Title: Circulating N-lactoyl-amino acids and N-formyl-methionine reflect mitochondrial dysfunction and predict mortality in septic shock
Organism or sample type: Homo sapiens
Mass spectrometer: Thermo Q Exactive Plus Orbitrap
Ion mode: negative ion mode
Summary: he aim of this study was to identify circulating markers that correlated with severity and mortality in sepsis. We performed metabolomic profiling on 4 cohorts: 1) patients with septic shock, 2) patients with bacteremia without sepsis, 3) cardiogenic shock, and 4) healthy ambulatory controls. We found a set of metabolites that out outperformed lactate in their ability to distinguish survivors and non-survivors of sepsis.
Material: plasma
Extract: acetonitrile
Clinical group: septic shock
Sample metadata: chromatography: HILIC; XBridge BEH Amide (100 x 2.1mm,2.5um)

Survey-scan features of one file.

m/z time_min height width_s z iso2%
581.321 1.73 9.5e4 5 - -
221.801 1.73 6.4e4 8 - -
438.213 1.73 6.3e4 7 - -
478.294 1.75 3.5e5 7 1 -
552.331 1.75 1.6e5 6 - -
161.914 1.75 1.6e5 8 - -
223.798 1.75 9.1e4 12 - -
301.079 1.75 6.9e4 6 - -
103.957 1.75 6.5e4 20 - -
206.997 1.75 5.0e4 7 - -
847.582 1.75 3.8e4 5 - -
243.899 1.77 1.4e5 6 - -
162.940 1.77 7.4e4 6 - -
821.568 1.77 6.4e4 11 - -
101.981 1.77 5.2e4 8 - -
169.018 1.77 4.5e4 11 - -
160.868 1.77 3.8e4 16 - -
248.112 1.77 3.6e4 6 - -
476.278 1.79 2.8e5 7 1 -
394.056 1.79 1.7e5 10 - -
191.056 1.79 8.2e4 12 - -
87.006 1.79 6.5e4 5 - -
214.033 1.79 6.0e4 8 - -
281.101 1.79 3.9e4 10 - -
843.660 1.79 3.3e4 26 - -
452.279 1.81 2.5e5 7 1 -
544.042 1.81 6.5e4 7 - -
179.058 1.81 5.5e4 16 - -
171.986 1.81 5.1e4 7 - -
526.315 1.81 4.5e4 5 - -
200.093 1.81 3.8e4 13 - -
742.550 1.81 3.7e4 10 - -
764.558 1.81 3.6e4 6 - -
111.045 1.81 3.1e4 5 - -
117.030 1.83 5.3e5 12 - -
129.031 1.83 4.3e5 10 - -
885.550 1.83 1.9e5 6 1 -
358.076 1.83 9.6e4 7 - -
87.012 1.83 8.0e4 7 - -
229.047 1.83 5.8e4 8 - -
177.103 1.83 4.9e4 12 - -
202.087 1.83 4.3e4 7 - -
153.019 1.83 4.2e4 17 - -
210.089 1.83 4.1e4 8 - -
196.098 1.83 4.0e4 11 - -
498.290 1.83 3.5e4 5 - -
203.129 1.83 3.3e4 10 - -
789.610 1.83 3.1e4 11 - -
222.114 1.85 1.8e5 10 - -
115.023 1.85 1.4e5 12 - -
446.088 1.85 4.6e4 6 - -
498.091 1.85 4.4e4 6 - -
601.251 1.85 4.2e4 10 - -
427.270 1.85 3.8e4 5 - -
297.134 1.85 3.2e4 12 - -
112.040 1.85 3.2e4 8 - -
201.041 1.85 3.2e4 11 - -
114.018 1.85 3.0e4 6 - -
130.066 1.87 5.6e5 14 1 -
471.198 1.87 4.5e5 10 1 -
164.035 1.87 4.0e5 12 - -
243.992 1.87 2.3e5 13 - -
479.031 1.87 2.0e5 10 1 62
438.137 1.87 1.9e5 8 - -
493.047 1.87 1.6e5 19 1 52
331.061 1.87 1.4e5 11 - -
329.650 1.87 1.3e5 12 - -
133.051 1.87 8.4e4 10 - -
78.594 1.87 8.0e4 4 - -
268.998 1.87 7.8e4 13 - -
115.035 1.87 7.2e4 8 - -
149.061 1.87 7.2e4 19 - -
199.018 1.87 6.4e4 10 - -
496.094 1.87 6.1e4 7 - -
147.012 1.87 6.1e4 13 - -
153.056 1.87 5.4e4 24 - -
213.044 1.87 5.3e4 11 - -
215.056 1.87 5.3e4 17 - -
439.375 1.87 5.1e4 10 - -
560.985 1.87 5.1e4 11 - -
243.056 1.87 5.0e4 10 - -
269.140 1.87 3.7e4 12 - -
114.017 1.87 3.7e4 7 - -
367.037 1.87 3.6e4 5 - -
116.043 1.89 8.8e5 6 - -
113.097 1.89 4.8e5 18 1 -
257.140 1.89 1.2e5 18 - -
222.992 1.89 1.0e5 13 - -
174.056 1.89 8.6e4 22 - -
302.099 1.89 8.4e4 7 - -
134.007 1.89 8.1e4 17 - -
249.113 1.89 6.0e4 14 - -
125.061 1.89 4.1e4 22 - -
102.038 1.89 3.6e4 7 - -
162.020 1.91 1.1e5 12 - -
183.066 1.91 9.5e4 23 - -
133.992 1.91 7.0e4 13 - -
117.929 1.91 4.6e4 17 - -
83.037 1.91 4.4e4 8 - -
135.971 1.91 3.4e4 17 - -
